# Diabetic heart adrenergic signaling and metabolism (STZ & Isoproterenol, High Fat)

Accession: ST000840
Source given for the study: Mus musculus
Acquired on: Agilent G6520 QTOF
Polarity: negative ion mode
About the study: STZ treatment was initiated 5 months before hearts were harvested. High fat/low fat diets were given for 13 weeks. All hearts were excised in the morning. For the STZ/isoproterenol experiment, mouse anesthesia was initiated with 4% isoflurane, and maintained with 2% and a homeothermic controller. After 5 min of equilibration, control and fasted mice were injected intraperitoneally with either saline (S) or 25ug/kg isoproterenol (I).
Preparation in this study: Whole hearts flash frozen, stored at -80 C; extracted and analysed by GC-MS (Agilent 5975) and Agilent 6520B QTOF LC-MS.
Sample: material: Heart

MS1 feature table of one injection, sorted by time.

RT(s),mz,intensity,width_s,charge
909,294.890,6.3e2,11,-
910,339.034,9.1e2,23,-
910,443.128,6.3e2,9,-
911,603.962,1.1e3,129,-
911,488.287,9.4e2,4,-
911,275.105,6.4e2,13,-
912,195.811,1.1e3,83,-
912,365.227,6.8e2,38,-
912,311.909,6.2e2,14,-
912,465.264,5.7e2,8,-
913,199.806,7.1e2,26,-
914,345.090,1.1e3,47,-
914,257.924,9.5e2,29,-
914,991.954,6.5e2,54,-
914,396.861,6.4e2,33,-
915,939.001,9.0e2,50,-
915,408.285,8.7e2,7,-
916,515.285,9.5e2,82,-
918,248.976,8.3e2,13,-
918,476.329,8.1e2,42,-
919,255.825,8.6e2,33,-
919,505.278,6.1e2,17,-
921,274.884,8.9e2,9,-
921,418.243,5.9e2,9,-
922,364.235,7.3e2,17,-
922,235.924,7.3e2,27,-
922,250.980,7.0e2,12,-
922,443.134,6.8e2,7,-
924,174.057,6.6e2,9,-
924,406.246,6.0e2,22,-
925,327.024,7.6e2,7,-
926,253.017,6.9e2,14,-
927,283.263,8.3e2,17,-
927,530.316,7.4e2,34,-
927,423.277,6.2e2,8,-
927,591.336,6.2e2,39,-
927,329.093,6.1e2,16,-
927,443.134,5.7e2,15,-
928,419.279,5.6e2,8,-
929,155.947,9.9e2,57,-
929,432.267,8.5e2,50,-
930,617.355,6.4e2,14,-
930,199.807,6.2e2,5,-
930,529.288,6.2e2,28,-
930,93.035,6.0e2,12,-
930,260.920,5.9e2,40,-
931,263.007,9.8e2,98,-
931,459.311,8.4e2,11,-
931,278.154,6.9e2,67,-
932,517.276,8.2e2,10,-
932,711.939,7.7e2,49,-
932,405.165,5.7e2,10,-
933,361.193,6.6e2,27,-
933,276.051,6.1e2,22,-
933,504.301,6.1e2,20,-
933,195.032,5.8e2,30,-
934,938.999,9.5e2,49,-
934,673.359,7.1e2,19,-
935,274.053,1.2e3,94,-
935,473.281,1.2e3,34,-
935,197.807,8.5e2,7,-
935,120.037,8.1e2,11,-
936,444.238,7.0e2,21,-
936,304.168,5.7e2,19,-
937,299.820,9.4e2,56,-
937,259.921,9.0e2,35,-
937,475.303,7.9e2,11,-
937,470.255,7.2e2,14,-
937,639.329,5.8e2,8,-
938,249.035,8.1e2,7,-
938,525.340,5.9e2,15,-
939,293.892,8.6e2,45,-
940,435.285,1.2e3,50,-
941,513.296,7.2e2,24,-
941,250.982,6.2e2,10,-
942,219.846,9.0e2,48,-
942,174.060,8.2e2,47,-
942,475.297,7.7e2,15,-
942,450.306,7.0e2,55,-
942,691.977,6.5e2,104,-
942,448.278,6.4e2,15,-
943,347.089,8.0e2,4,-
943,491.277,6.4e2,9,-
943,273.887,6.1e2,18,-
944,275.222,9.0e2,50,-
944,290.907,8.7e2,38,-
944,208.071,6.3e2,19,-
945,257.923,8.6e2,16,-
945,275.105,6.3e2,21,-
945,444.240,6.1e2,6,-
946,530.325,6.6e2,9,-
946,405.165,6.1e2,12,-
946,465.270,5.8e2,5,-
947,257.820,9.6e2,69,-
947,446.250,6.5e2,10,-
948,459.302,8.6e2,7,-
948,470.256,5.7e2,16,-
948,195.034,5.6e2,11,-
949,991.950,8.1e2,114,-
949,464.280,6.4e2,21,-
